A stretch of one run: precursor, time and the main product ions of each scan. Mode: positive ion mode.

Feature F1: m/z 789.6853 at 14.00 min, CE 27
184.0721 | 999; 185.0756 | 65; 86.0960 | 26; 124.9992 | 17

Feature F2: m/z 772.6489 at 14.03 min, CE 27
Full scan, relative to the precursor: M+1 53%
143.0152 | 999; 184.0720 | 314; 115.0205 | 300; 89.0051 | 92
413.3055 | 63; 161.0256 | 57; 86.0958 | 15; 91.0383 | 13

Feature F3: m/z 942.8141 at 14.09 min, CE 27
629.5459 | 999; 615.4940 | 680; 645.5408 | 671; 95.0850 | 365
279.2298 | 279; 81.0694 | 257; 874.6918 | 244; 643.5252 | 242
599.4994 | 235; 135.1160 | 220; 601.5150 | 209; 109.1005 | 192
627.5302 | 191; 261.2193 | 187

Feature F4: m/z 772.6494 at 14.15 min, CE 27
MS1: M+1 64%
143.0152 | 999; 184.0720 | 663; 115.0206 | 295; 89.0051 | 75
413.3058 | 47; 161.0256 | 44; 772.6407 | 25; 704.6211 | 23
86.0957 | 18; 631.5645 | 15; 91.0383 | 14; 755.6185 | 10

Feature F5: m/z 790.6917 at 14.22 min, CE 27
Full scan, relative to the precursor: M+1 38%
184.0720 | 999; 493.4214 | 184; 547.4684 | 149; 577.5150 | 117
185.0756 | 85; 519.4374 | 73; 545.4518 | 67; 517.4219 | 67
491.4062 | 52; 575.4997 | 52; 95.0850 | 46; 573.4830 | 42
601.5146 | 34; 109.1005 | 32

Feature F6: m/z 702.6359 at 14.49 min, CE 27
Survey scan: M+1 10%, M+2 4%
143.0154 | 999; 145.0111 | 535; 115.0207 | 322; 144.0188 | 299
89.0052 | 172; 117.0164 | 158; 91.0010 | 80; 161.0258 | 78
116.0240 | 78; 414.3092 | 50; 415.3061 | 50; 163.0217 | 44
90.0085 | 25; 162.0294 | 23

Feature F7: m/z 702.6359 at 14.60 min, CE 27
143.0152 | 999; 145.0110 | 562; 115.0206 | 338; 144.0188 | 315
89.0051 | 192; 117.0163 | 169; 91.0009 | 91; 161.0257 | 84
116.0240 | 77; 414.3089 | 52; 415.3069 | 50; 163.0216 | 47
90.0083 | 27; 162.0294 | 21

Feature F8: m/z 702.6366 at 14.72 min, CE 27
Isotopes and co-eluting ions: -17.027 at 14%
143.0152 | 999; 145.0110 | 546; 115.0206 | 321; 144.0188 | 320
89.0051 | 177; 117.0163 | 168; 116.0239 | 78; 91.0009 | 77
161.0255 | 75; 415.3073 | 49; 414.3088 | 48; 163.0215 | 39
90.0083 | 28; 162.0289 | 20

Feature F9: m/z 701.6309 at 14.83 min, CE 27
143.0152 | 999; 115.0205 | 323; 89.0051 | 152; 144.0188 | 136
161.0256 | 75; 414.3087 | 44; 116.0239 | 41; 413.3054 | 34
179.0360 | 10

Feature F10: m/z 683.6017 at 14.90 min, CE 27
143.0151 | 999; 115.0206 | 389; 89.0051 | 186; 148.8423 | 114
161.0258 | 89; 148.8533 | 64; 605.9541 | 51; 148.8318 | 50
460.7852 | 47; 148.8750 | 46; 324.7774 | 45; 404.0092 | 43
148.8675 | 42; 476.8740 | 42

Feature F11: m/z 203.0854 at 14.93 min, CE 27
105.0690 | 999; 128.9242 | 954; 130.1200 | 906; 88.9898 | 817

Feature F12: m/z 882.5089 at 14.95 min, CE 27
599.4952 | 999; 600.4950 | 575; 579.5236 | 288; 625.5056 | 287
95.0848 | 274; 456.1519 | 268; 626.5059 | 254; 442.4866 | 250
601.5073 | 250; 98.0848 | 240; 406.2532 | 233; 98.0815 | 222
116.9801 | 217; 186.9630 | 213

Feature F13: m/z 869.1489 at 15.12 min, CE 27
184.0715 | 999; 406.4982 | 787; 187.0514 | 606; 447.0995 | 590
391.9232 | 538; 137.8398 | 518; 303.7139 | 509; 235.2088 | 491
194.1799 | 476

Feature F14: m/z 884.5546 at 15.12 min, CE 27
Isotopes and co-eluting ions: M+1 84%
587.5363 | 999; 599.4987 | 444; 601.5056 | 430; 579.5199 | 407
627.5170 | 392; 406.7920 | 369; 467.9521 | 297; 332.3330 | 294
826.8881 | 289; 431.2517 | 269; 456.0935 | 268; 95.0852 | 261
475.0985 | 253; 406.7543 | 249

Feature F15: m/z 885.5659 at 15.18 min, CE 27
601.5139 | 999; 603.5309 | 924; 148.8493 | 674; 148.8376 | 674
95.0848 | 578; 148.8600 | 505; 602.5199 | 502; 411.8363 | 407
871.4193 | 399; 148.8263 | 385; 75.0147 | 317; 324.9894 | 317
138.1042 | 311; 182.1589 | 308

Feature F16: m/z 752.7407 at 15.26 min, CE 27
752.7351 | 999; 284.2643 | 126; 283.2608 | 106; 496.4969 | 90
495.4933 | 67; 255.2297 | 57; 256.2335 | 51; 311.2919 | 44
285.2673 | 41; 523.5253 | 36; 312.2956 | 35; 524.5258 | 32
468.4654 | 29; 467.4622 | 29

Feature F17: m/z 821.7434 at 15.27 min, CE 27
148.8466 | 999; 576.5044 | 751; 148.8344 | 718; 549.4861 | 668
706.8508 | 614; 148.8573 | 584; 681.5067 | 578; 148.8248 | 524
407.3369 | 522; 551.3840 | 522; 682.8831 | 522; 217.1423 | 507
568.4427 | 503; 189.9497 | 488

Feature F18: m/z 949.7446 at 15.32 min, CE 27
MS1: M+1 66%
881.7503 | 999; 599.4954 | 82; 625.5118 | 71; 577.5146 | 58
97.9706 | 34; 603.5286 | 25; 97.9744 | 23; 599.4445 | 17
575.5015 | 14; 576.5040 | 14; 406.8352 | 13; 406.7595 | 13
169.8006 | 12; 95.0847 | 12

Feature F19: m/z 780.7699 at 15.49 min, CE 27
780.7657 | 999; 284.2643 | 139; 283.2611 | 118; 524.5275 | 86
523.5243 | 71; 312.2954 | 68; 184.0721 | 46; 311.2914 | 44
496.4956 | 42; 285.2680 | 36; 495.4919 | 35; 256.2337 | 32
313.2984 | 30; 255.2297 | 29

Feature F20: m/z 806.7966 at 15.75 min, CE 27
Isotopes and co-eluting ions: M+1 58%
806.7906 | 999; 283.2610 | 281; 311.2921 | 195; 550.5521 | 195
522.5209 | 129; 255.2300 | 25; 578.5828 | 16; 568.5630 | 11
540.5322 | 6

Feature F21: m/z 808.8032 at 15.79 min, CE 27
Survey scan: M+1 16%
808.7973 | 999; 284.2645 | 121; 283.2610 | 115; 552.5584 | 98
312.2957 | 96; 551.5544 | 81; 311.2921 | 72; 523.5245 | 62
524.5259 | 51; 89.8651 | 32; 285.2673 | 31; 313.2983 | 30
550.5517 | 20; 522.5209 | 16

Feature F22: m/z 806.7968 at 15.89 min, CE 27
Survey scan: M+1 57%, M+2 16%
806.7908 | 999; 283.2611 | 262; 311.2922 | 177; 550.5521 | 172
522.5209 | 129; 255.2301 | 20; 578.5831 | 13; 568.5648 | 8
540.5309 | 6; 623.4954 | 5

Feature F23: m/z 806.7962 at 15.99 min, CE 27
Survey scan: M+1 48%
806.7906 | 999; 283.2611 | 258; 311.2922 | 174; 550.5520 | 166
522.5209 | 124; 255.2302 | 17; 578.5833 | 15; 568.5621 | 11
540.5327 | 7; 406.1769 | 6; 184.0716 | 5

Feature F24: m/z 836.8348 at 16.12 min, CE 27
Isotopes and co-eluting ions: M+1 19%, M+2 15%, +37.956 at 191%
836.8279 | 999; 312.2954 | 124; 311.2921 | 107; 284.2644 | 99
283.2609 | 96; 551.5550 | 93; 552.5588 | 78; 580.5897 | 75
579.5865 | 53; 313.2993 | 35; 92.9793 | 32; 285.2675 | 28
550.5518 | 23; 92.9831 | 18

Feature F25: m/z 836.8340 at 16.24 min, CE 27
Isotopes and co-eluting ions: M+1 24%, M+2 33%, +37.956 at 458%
836.8288 | 999; 312.2950 | 107; 283.2610 | 102; 311.2921 | 97
551.5557 | 87; 284.2646 | 78; 552.5578 | 77; 580.5915 | 64
579.5854 | 46; 92.9793 | 34; 313.2982 | 34; 550.5523 | 26
537.4833 | 19; 563.5009 | 16

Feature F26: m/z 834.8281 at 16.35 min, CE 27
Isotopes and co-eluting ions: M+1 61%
834.8218 | 999; 311.2923 | 274; 283.2611 | 210; 550.5522 | 191
578.5830 | 136; 568.5630 | 14; 561.4845 | 10; 575.4970 | 10
596.5928 | 9; 312.3234 | 8; 311.3134 | 8; 721.2507 | 7
537.4841 | 7; 762.9685 | 7

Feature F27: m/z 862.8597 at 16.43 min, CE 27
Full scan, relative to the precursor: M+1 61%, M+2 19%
862.8527 | 999; 311.2921 | 338; 578.5832 | 248; 283.2612 | 71
606.6141 | 64; 95.8709 | 34; 95.8749 | 14; 596.5928 | 14
563.4995 | 7; 552.5669 | 6

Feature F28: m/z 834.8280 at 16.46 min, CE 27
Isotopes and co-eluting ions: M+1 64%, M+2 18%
834.8217 | 999; 311.2921 | 237; 283.2611 | 203; 550.5521 | 158
578.5822 | 140; 408.8771 | 18; 578.5344 | 17; 296.8571 | 12
700.7067 | 11; 395.9436 | 11; 821.4374 | 10; 498.0220 | 10
417.8446 | 9; 814.2695 | 9

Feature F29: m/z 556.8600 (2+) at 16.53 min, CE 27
226.9498 | 999; 216.9211 | 925; 158.9632 | 187; 352.8958 | 149
133.0851 | 91; 371.2253 | 84; 89.0590 | 67; 90.9760 | 57
148.8406 | 47; 173.4972 | 45; 177.1104 | 42; 80.9472 | 42
148.8528 | 37; 284.9083 | 32

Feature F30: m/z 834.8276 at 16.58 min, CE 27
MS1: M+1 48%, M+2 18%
834.8219 | 999; 311.2920 | 293; 283.2613 | 190; 550.5526 | 161
578.5826 | 124; 226.9498 | 26; 535.8136 | 23; 169.0346 | 22
155.0319 | 21; 281.8190 | 21; 601.2704 | 21; 575.4987 | 20
135.1719 | 18

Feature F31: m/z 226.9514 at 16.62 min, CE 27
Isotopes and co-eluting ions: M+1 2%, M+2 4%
90.9762 | 999; 171.1117 | 27; 95.0849 | 11

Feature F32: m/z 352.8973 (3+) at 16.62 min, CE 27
237.1104 | 999; 90.9762 | 936; 80.9474 | 905; 158.9630 | 744
216.9211 | 422; 209.1157 | 310; 226.9499 | 237; 173.5038 | 203
293.1726 | 144; 255.1209 | 129; 147.0793 | 103; 293.2096 | 86
217.0794 | 81; 297.1677 | 75

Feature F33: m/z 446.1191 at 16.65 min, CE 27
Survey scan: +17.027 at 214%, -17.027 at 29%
360.0262 | 999; 359.0257 | 367; 91.0568 | 296; 167.0543 | 188
342.0146 | 187; 149.0440 | 155; 343.9945 | 98; 168.0539 | 80
225.0408 | 69; 148.8460 | 65; 341.0149 | 55; 226.0411 | 55
133.0851 | 51; 148.8351 | 51

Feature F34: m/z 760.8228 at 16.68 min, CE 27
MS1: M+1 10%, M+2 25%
184.0720 | 999; 226.9497 | 225; 216.9211 | 166; 352.8953 | 64
185.0753 | 46; 158.9629 | 37; 86.0958 | 33; 90.9761 | 24
148.8427 | 22; 362.9241 | 21; 420.8841 | 19; 148.8537 | 15
148.8312 | 15; 124.9989 | 15

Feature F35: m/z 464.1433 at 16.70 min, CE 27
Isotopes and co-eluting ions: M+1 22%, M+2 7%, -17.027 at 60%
361.0232 | 999; 431.0833 | 218; 343.0128 | 177; 359.0256 | 163
360.0264 | 155; 91.0569 | 126; 167.0542 | 98; 149.0438 | 82
169.0511 | 47; 151.0406 | 44; 225.0408 | 36; 344.9925 | 29
326.9816 | 26; 342.0156 | 25

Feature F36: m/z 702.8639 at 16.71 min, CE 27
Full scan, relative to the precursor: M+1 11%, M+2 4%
226.9499 | 999; 362.9237 | 144; 158.9631 | 123; 90.9761 | 82
133.0849 | 53; 184.0719 | 47; 89.0590 | 45; 125.0651 | 30
409.8604 | 27; 694.6750 | 24; 648.7104 | 23; 358.6740 | 22
281.9532 | 21; 244.2114 | 20

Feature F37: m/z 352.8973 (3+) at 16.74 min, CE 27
237.1105 | 999; 90.9762 | 897; 80.9474 | 825; 158.9629 | 701
216.9213 | 320; 173.4971 | 247; 209.1157 | 227; 226.9499 | 159
255.1210 | 118; 293.1731 | 91; 173.5065 | 70; 147.0796 | 70
293.2091 | 63; 297.1672 | 55

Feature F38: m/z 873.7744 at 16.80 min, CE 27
184.0721 | 999; 576.5038 | 206; 575.5004 | 124; 185.0757 | 121
600.5015 | 111; 599.4984 | 53; 86.0958 | 36; 95.0851 | 34
81.0694 | 28; 263.2350 | 24; 239.2356 | 18; 109.1004 | 18
124.9991 | 17; 121.1006 | 15

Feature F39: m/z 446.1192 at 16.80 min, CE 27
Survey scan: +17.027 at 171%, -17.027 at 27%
360.0262 | 999; 91.0569 | 336; 359.0262 | 316; 149.0438 | 220
167.0543 | 198; 342.0159 | 172; 343.9954 | 106; 168.0539 | 77
325.9836 | 76; 226.0406 | 70; 341.0143 | 56; 133.0851 | 54
89.0592 | 47; 92.0563 | 45

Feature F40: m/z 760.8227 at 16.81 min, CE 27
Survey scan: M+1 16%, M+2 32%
184.0721 | 999; 226.9499 | 242; 216.9212 | 118; 352.8957 | 60
158.9632 | 40; 185.0755 | 31; 148.8439 | 29; 420.8833 | 29
86.0958 | 27; 362.9236 | 19; 148.8546 | 18; 148.8328 | 17
124.9990 | 16; 90.9761 | 14

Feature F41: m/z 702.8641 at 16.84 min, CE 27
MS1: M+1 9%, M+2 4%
226.9499 | 999; 158.9631 | 137; 362.9242 | 104; 89.0590 | 59
90.9760 | 58; 148.8459 | 46; 133.0850 | 42; 184.0723 | 36
294.9373 | 35; 148.8353 | 27; 430.9129 | 20; 304.6938 | 19
148.8553 | 18; 148.8238 | 17

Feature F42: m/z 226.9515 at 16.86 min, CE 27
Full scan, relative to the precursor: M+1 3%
90.9762 | 999; 171.1118 | 19; 158.9630 | 13

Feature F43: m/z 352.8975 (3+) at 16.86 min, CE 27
237.1105 | 999; 90.9762 | 963; 80.9474 | 879; 158.9631 | 795
173.4994 | 338; 216.9214 | 327; 209.1159 | 275; 226.9495 | 156
293.1738 | 144; 255.1208 | 114; 147.0793 | 100; 293.2092 | 90
335.2928 | 60; 406.1779 | 49

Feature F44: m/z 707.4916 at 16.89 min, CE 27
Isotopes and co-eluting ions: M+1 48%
405.9951 | 999; 302.9559 | 975; 406.0598 | 943; 406.1129 | 883
538.9717 | 858; 657.4988 | 848; 405.9164 | 847; 98.0418 | 835
405.8135 | 786; 157.0128 | 753

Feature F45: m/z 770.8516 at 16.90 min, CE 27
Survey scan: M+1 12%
226.9498 | 999; 362.9237 | 225; 158.9629 | 131; 184.0720 | 124
148.8439 | 88; 90.9761 | 72; 430.9127 | 51; 148.8335 | 50
148.8645 | 42; 731.8421 | 35; 744.0969 | 34; 148.8536 | 33
581.8561 | 33; 148.8226 | 31

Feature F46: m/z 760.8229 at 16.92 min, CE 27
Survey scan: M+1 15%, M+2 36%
184.0720 | 999; 226.9499 | 271; 216.9213 | 170; 352.8951 | 86
158.9630 | 42; 185.0755 | 37; 420.8817 | 33; 362.9241 | 29
86.0959 | 23; 90.9762 | 22; 407.0137 | 17; 611.2574 | 14
133.0845 | 13; 284.9073 | 13

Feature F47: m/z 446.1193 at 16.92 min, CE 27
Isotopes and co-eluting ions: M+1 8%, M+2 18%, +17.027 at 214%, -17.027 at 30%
360.0262 | 999; 359.0258 | 373; 91.0569 | 297; 342.0158 | 220
167.0543 | 188; 149.0439 | 169; 325.9846 | 91; 343.9946 | 81
168.0537 | 81; 225.0411 | 77; 89.0590 | 53; 226.0413 | 50
133.0848 | 48; 341.0148 | 46

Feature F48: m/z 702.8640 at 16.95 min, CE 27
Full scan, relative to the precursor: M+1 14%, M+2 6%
226.9500 | 999; 158.9632 | 132; 362.9240 | 105; 90.9761 | 61
184.0724 | 39; 133.0852 | 38; 89.0590 | 32; 143.0154 | 27
294.9370 | 26; 430.9135 | 25; 409.7592 | 23; 162.9921 | 18
510.2195 | 17; 184.1313 | 17

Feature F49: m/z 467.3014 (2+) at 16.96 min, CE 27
133.0851 | 999; 89.0593 | 932; 177.1111 | 454; 124.0799 | 208
173.4981 | 199; 148.8396 | 171; 102.0669 | 166; 155.0979 | 137
80.0541 | 133; 221.1370 | 131; 87.0436 | 120; 148.8521 | 116
146.0927 | 102; 580.0229 | 87

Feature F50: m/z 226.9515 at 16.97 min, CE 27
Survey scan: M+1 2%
90.9762 | 999; 171.1116 | 20; 158.9632 | 10

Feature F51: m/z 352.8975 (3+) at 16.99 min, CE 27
90.9762 | 999; 237.1105 | 836; 80.9474 | 829; 158.9630 | 651
216.9210 | 370; 209.1159 | 255; 226.9499 | 167; 293.1724 | 119
173.4973 | 103; 147.0794 | 88; 255.1209 | 81; 293.2094 | 73
297.1680 | 60; 217.0802 | 58

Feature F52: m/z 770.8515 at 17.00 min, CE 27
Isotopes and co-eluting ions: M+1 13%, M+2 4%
226.9499 | 999; 362.9233 | 257; 158.9630 | 186; 184.0719 | 110
294.9364 | 64; 430.9117 | 63; 90.9760 | 49; 406.9898 | 35
368.7229 | 30; 564.0287 | 29; 406.9159 | 27; 405.1270 | 27
132.0827 | 26; 509.8565 | 26

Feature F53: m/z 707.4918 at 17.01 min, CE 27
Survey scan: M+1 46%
551.3267 | 999; 495.2602 | 773; 355.0080 | 601; 613.5128 | 597
479.7937 | 591; 187.1069 | 538

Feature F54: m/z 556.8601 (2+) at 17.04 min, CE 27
226.9498 | 999; 216.9212 | 817; 158.9630 | 166; 352.8951 | 141
133.0849 | 102; 173.4959 | 82; 90.9761 | 78; 89.0592 | 76
173.5054 | 64; 371.2254 | 61; 198.9551 | 57; 177.1109 | 53
80.9472 | 52; 359.6805 | 23

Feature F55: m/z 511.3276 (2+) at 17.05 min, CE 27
89.0592 | 999; 133.0851 | 886; 177.1111 | 411; 102.0672 | 190
155.0983 | 186; 199.1243 | 178; 173.4960 | 171; 80.0540 | 154
221.1370 | 146; 173.5047 | 143; 87.0438 | 89; 124.0800 | 87
129.0538 | 86; 837.4899 | 85

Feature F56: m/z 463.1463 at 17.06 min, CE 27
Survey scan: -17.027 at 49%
360.0262 | 999; 359.0258 | 328; 430.0865 | 223; 342.0157 | 185
91.0569 | 124; 167.0543 | 114; 149.0439 | 104; 341.0154 | 68
150.0429 | 42; 168.0533 | 32; 343.9960 | 32; 446.1187 | 24
226.0410 | 23; 225.0408 | 22

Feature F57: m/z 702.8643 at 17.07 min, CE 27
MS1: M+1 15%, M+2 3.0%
226.9498 | 999; 158.9629 | 139; 362.9235 | 127; 90.9761 | 52
294.9377 | 50; 133.0849 | 44; 89.0590 | 43; 184.0720 | 41
143.0151 | 24; 409.7970 | 22; 216.9209 | 18; 161.0063 | 18
230.9408 | 17; 361.7138 | 17

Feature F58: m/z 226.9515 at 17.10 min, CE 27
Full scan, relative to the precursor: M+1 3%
90.9761 | 999; 171.1117 | 19

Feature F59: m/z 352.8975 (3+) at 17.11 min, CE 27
80.9474 | 999; 237.1104 | 939; 90.9762 | 893; 158.9629 | 764
216.9212 | 346; 209.1159 | 288; 226.9499 | 185; 255.1211 | 139
293.1726 | 128; 147.0796 | 120; 293.2096 | 70; 217.0793 | 67
173.5024 | 65; 148.8479 | 59

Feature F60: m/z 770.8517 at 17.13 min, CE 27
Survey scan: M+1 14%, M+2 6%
226.9498 | 999; 362.9233 | 233; 158.9629 | 113; 184.0718 | 106
430.9109 | 65; 90.9761 | 59; 406.4452 | 35; 660.2258 | 34
751.2543 | 32; 570.6147 | 30; 592.4890 | 29; 595.7042 | 27
204.9099 | 27; 406.4830 | 26

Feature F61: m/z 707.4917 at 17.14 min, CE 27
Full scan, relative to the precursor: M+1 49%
148.8477 | 999; 148.8377 | 808; 148.8270 | 477; 148.8174 | 381
202.9460 | 377; 484.9927 | 372; 117.9149 | 348; 533.2803 | 327
454.8244 | 300; 154.0712 | 300; 148.8590 | 288; 109.9982 | 280

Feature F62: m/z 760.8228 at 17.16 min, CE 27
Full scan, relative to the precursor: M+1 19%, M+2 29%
184.0719 | 999; 226.9497 | 273; 216.9210 | 179; 352.8944 | 72
185.0757 | 57; 158.9630 | 38; 86.0958 | 27; 362.9246 | 27
90.9759 | 24; 420.8820 | 23; 80.9474 | 16; 124.9990 | 14
645.1987 | 14; 294.9361 | 13

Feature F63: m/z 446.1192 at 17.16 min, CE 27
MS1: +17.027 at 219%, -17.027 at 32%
360.0262 | 999; 359.0258 | 345; 91.0569 | 270; 167.0542 | 179
149.0439 | 170; 342.0150 | 150; 325.9840 | 82; 343.9944 | 78
168.0537 | 60; 225.0411 | 56; 341.0152 | 48; 92.0601 | 47
226.0403 | 47; 89.0590 | 46

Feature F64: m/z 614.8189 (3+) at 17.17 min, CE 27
216.9212 | 999; 226.9500 | 522; 173.4976 | 363; 133.0850 | 223
352.8942 | 222; 342.8666 | 181; 410.8531 | 163; 415.2513 | 162
89.0590 | 138; 579.5286 | 118; 177.1107 | 79; 173.5069 | 78
90.9760 | 75; 284.9070 | 74

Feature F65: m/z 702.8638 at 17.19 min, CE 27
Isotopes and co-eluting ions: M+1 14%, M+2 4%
226.9498 | 999; 158.9631 | 124; 362.9229 | 103; 133.0848 | 45
90.9760 | 43; 184.0720 | 35; 89.0591 | 29; 294.9378 | 29
143.0150 | 17; 407.9497 | 16; 456.4478 | 16; 227.1938 | 15
271.9234 | 14; 102.9533 | 14

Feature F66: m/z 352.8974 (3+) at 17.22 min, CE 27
237.1105 | 999; 90.9761 | 983; 80.9474 | 919; 158.9629 | 737
216.9211 | 318; 209.1155 | 278; 173.5048 | 182; 226.9494 | 174
293.1715 | 151; 173.4951 | 140; 255.1211 | 109; 147.0793 | 77
297.1676 | 76; 148.9338 | 67

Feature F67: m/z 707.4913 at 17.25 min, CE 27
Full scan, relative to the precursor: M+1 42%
607.3819 | 999; 407.8576 | 942; 407.9301 | 937; 153.0278 | 820
624.8937 | 812; 196.1382 | 769; 650.3364 | 765; 407.8941 | 732
94.1174 | 719; 310.2672 | 716; 209.9123 | 715; 162.9670 | 693

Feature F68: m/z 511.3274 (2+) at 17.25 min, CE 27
133.0851 | 999; 89.0592 | 788; 177.1107 | 439; 173.4979 | 230
102.0667 | 152; 221.1369 | 122; 425.2662 | 92; 87.0435 | 84
155.0975 | 80; 129.0535 | 77; 199.1231 | 75; 168.1054 | 66
408.5707 | 63; 124.0799 | 61

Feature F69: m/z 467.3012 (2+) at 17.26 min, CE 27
89.0592 | 999; 133.0851 | 820; 177.1109 | 410; 221.1369 | 159
148.8443 | 156; 124.0797 | 140; 155.0981 | 135; 173.4963 | 134
199.1240 | 129; 102.0669 | 119; 80.0539 | 110; 87.0434 | 92
148.8564 | 79; 148.8345 | 79

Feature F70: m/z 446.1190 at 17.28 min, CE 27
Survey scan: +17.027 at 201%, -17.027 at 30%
360.0262 | 999; 359.0255 | 320; 91.0568 | 295; 149.0438 | 175
167.0542 | 170; 342.0157 | 165; 343.9951 | 92; 89.0589 | 89
226.0411 | 61; 341.0155 | 61; 225.0411 | 60; 325.9829 | 52
150.0429 | 47; 168.0538 | 45

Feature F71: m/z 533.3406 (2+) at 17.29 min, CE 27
89.0592 | 999; 133.0851 | 895; 173.4986 | 598; 177.1110 | 544
221.1366 | 266; 199.1240 | 230; 102.0667 | 191; 155.0979 | 178
87.0435 | 157; 359.3092 | 92; 832.9843 | 91; 677.2555 | 90
124.0796 | 85; 873.9854 | 84

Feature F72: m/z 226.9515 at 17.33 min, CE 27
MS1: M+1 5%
90.9762 | 999; 171.1113 | 17; 158.9630 | 13

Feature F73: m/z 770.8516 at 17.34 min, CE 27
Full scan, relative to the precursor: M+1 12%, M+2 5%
226.9498 | 999; 362.9236 | 155; 158.9629 | 113; 90.9759 | 73
184.0719 | 70; 430.9111 | 33; 409.3386 | 30; 182.0987 | 23
101.1380 | 22; 100.9832 | 20; 113.8394 | 19; 194.0781 | 18

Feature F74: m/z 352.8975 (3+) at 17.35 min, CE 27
90.9761 | 999; 237.1103 | 986; 80.9474 | 941; 158.9630 | 797
216.9211 | 412; 209.1156 | 295; 173.4970 | 267; 226.9492 | 190
255.1205 | 155; 293.1725 | 148; 147.0792 | 135; 173.5065 | 80
217.0798 | 75; 148.9342 | 56

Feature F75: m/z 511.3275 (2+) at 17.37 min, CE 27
89.0592 | 999; 133.0851 | 931; 177.1109 | 394; 173.5002 | 276
102.0668 | 204; 221.1364 | 151; 146.0924 | 127; 87.0434 | 108
199.1236 | 104; 155.0979 | 98; 124.0800 | 97; 425.2658 | 93
129.0537 | 89; 175.0956 | 77

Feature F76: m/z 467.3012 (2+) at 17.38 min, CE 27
89.0592 | 999; 133.0851 | 975; 177.1110 | 361; 102.0670 | 196
199.1244 | 189; 80.0541 | 168; 124.0801 | 161; 173.5007 | 160
155.0983 | 154; 87.0437 | 89; 192.9034 | 67; 849.6722 | 64
192.0675 | 62; 340.5916 | 60

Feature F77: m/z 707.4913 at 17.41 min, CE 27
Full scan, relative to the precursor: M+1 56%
226.9498 | 999; 519.0771 | 900; 657.2223 | 889; 483.4416 | 791
350.7486 | 715; 205.0537 | 710; 278.2242 | 680; 129.8470 | 658
86.0433 | 650; 189.2255 | 621

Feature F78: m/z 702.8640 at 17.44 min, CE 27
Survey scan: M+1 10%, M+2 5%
226.9498 | 999; 158.9630 | 143; 362.9238 | 127; 90.9761 | 72
133.0849 | 48; 89.0590 | 38; 294.9371 | 26; 184.0721 | 25
304.9714 | 16; 406.2405 | 15; 611.3080 | 14; 430.9107 | 14
393.3103 | 14; 241.8084 | 13

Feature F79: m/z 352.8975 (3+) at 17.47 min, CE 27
90.9761 | 999; 80.9474 | 977; 237.1103 | 975; 158.9630 | 826
216.9213 | 350; 209.1158 | 277; 173.4964 | 210; 226.9500 | 155
293.1729 | 152; 147.0794 | 132; 173.5060 | 106; 255.1206 | 103
217.0798 | 73; 335.2916 | 55

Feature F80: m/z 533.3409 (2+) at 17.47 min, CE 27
133.0851 | 999; 89.0592 | 958; 177.1109 | 475; 173.5012 | 367
155.0977 | 171; 199.1235 | 165; 221.1369 | 128; 124.0795 | 122
102.0668 | 112; 146.0929 | 101; 87.0434 | 98; 135.0020 | 82
80.0539 | 74; 696.1161 | 72

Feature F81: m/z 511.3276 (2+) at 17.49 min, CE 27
133.0851 | 999; 89.0592 | 888; 177.1106 | 472; 102.0670 | 250
221.1369 | 168; 87.0435 | 161; 124.0798 | 125; 80.0539 | 104
155.0981 | 101; 173.5042 | 98; 173.4958 | 93; 131.0692 | 92
146.0925 | 76; 455.3127 | 74

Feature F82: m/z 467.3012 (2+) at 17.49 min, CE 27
133.0851 | 999; 89.0592 | 950; 173.5021 | 586; 177.1109 | 350
102.0671 | 220; 80.0541 | 213; 124.0800 | 186; 155.0984 | 157
221.1374 | 140; 199.1243 | 125; 364.0218 | 90; 434.0839 | 89
131.0696 | 87; 405.7383 | 79

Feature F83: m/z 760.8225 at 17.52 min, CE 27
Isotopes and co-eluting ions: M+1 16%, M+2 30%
184.0721 | 999; 226.9500 | 358; 216.9210 | 209; 352.8952 | 121
158.9630 | 60; 420.8825 | 54; 185.0755 | 46; 90.9761 | 34
362.9232 | 25; 86.0958 | 24; 124.9990 | 19; 408.4392 | 14
284.9084 | 12; 264.8177 | 12

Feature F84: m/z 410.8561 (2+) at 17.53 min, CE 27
216.9210 | 999; 80.9474 | 501; 173.5025 | 301; 90.9761 | 246
158.9631 | 219; 206.8924 | 204; 226.9497 | 158; 406.3977 | 47
173.4933 | 45; 208.6094 | 40; 128.3071 | 38; 97.1883 | 36
628.3969 | 36; 121.8221 | 35

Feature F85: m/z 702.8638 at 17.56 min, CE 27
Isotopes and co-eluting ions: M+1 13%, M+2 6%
226.9498 | 999; 158.9630 | 135; 362.9237 | 130; 90.9761 | 63
294.9370 | 34; 133.0848 | 34; 430.9106 | 32; 89.0589 | 25
184.0718 | 14; 408.0077 | 13; 544.8599 | 10; 294.2436 | 10

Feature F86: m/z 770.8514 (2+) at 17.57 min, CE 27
226.9498 | 999; 362.9236 | 592; 430.9105 | 266; 173.4992 | 153
158.9629 | 108; 294.9361 | 101; 184.0723 | 56; 90.9762 | 47
362.9496 | 30; 1234.0646 | 20; 1127.6194 | 19; 354.8542 | 18
496.6163 | 17; 384.8341 | 17

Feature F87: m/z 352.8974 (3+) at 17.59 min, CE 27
90.9762 | 999; 80.9475 | 909; 158.9631 | 834; 237.1104 | 777
216.9215 | 392; 173.4995 | 336; 209.1159 | 255; 226.9498 | 197
293.1729 | 110; 217.0801 | 98; 255.1217 | 89; 147.0798 | 89
81.0696 | 62; 297.1682 | 59

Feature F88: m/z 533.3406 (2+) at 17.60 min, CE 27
133.0851 | 999; 89.0592 | 963; 177.1109 | 518; 124.0797 | 176
199.1238 | 158; 221.1368 | 158; 148.8429 | 141; 102.0667 | 126
173.4958 | 109; 87.0435 | 102; 148.8529 | 101; 173.5045 | 97
80.0538 | 91; 155.0975 | 75

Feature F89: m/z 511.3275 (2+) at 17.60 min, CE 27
133.0851 | 999; 89.0592 | 873; 177.1110 | 419; 173.4984 | 222
221.1371 | 150; 124.0797 | 148; 155.0978 | 134; 102.0668 | 130
87.0435 | 99; 80.0540 | 92; 199.1234 | 89; 425.2661 | 56
146.0929 | 54; 175.0948 | 48

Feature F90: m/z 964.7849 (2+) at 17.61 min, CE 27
420.8813 | 999; 226.9498 | 727; 173.4981 | 589; 352.8953 | 549
362.9241 | 477; 430.9107 | 467; 488.8686 | 269; 556.8578 | 214
216.9212 | 210; 407.7538 | 148; 158.9628 | 139; 1696.6310 | 136
1866.9117 | 136; 566.8822 | 133

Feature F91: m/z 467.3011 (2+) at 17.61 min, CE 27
89.0592 | 999; 133.0851 | 922; 177.1110 | 476; 173.4988 | 319
102.0669 | 215; 221.1366 | 170; 87.0434 | 159; 124.0798 | 157
155.0979 | 127; 199.1239 | 87; 131.0689 | 80; 80.0539 | 79
146.0923 | 73; 363.0248 | 59

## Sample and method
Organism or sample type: Helicoverpa armigera
MS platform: Thermo Fusion Tribrid Orbitrap
Study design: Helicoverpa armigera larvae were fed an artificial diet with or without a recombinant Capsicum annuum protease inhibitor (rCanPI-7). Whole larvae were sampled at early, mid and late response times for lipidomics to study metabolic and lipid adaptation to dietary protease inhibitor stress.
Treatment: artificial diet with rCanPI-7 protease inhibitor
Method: positive mode
Material: whole larvae
Time: late response (48 h)
Medium: artificial diet
Study: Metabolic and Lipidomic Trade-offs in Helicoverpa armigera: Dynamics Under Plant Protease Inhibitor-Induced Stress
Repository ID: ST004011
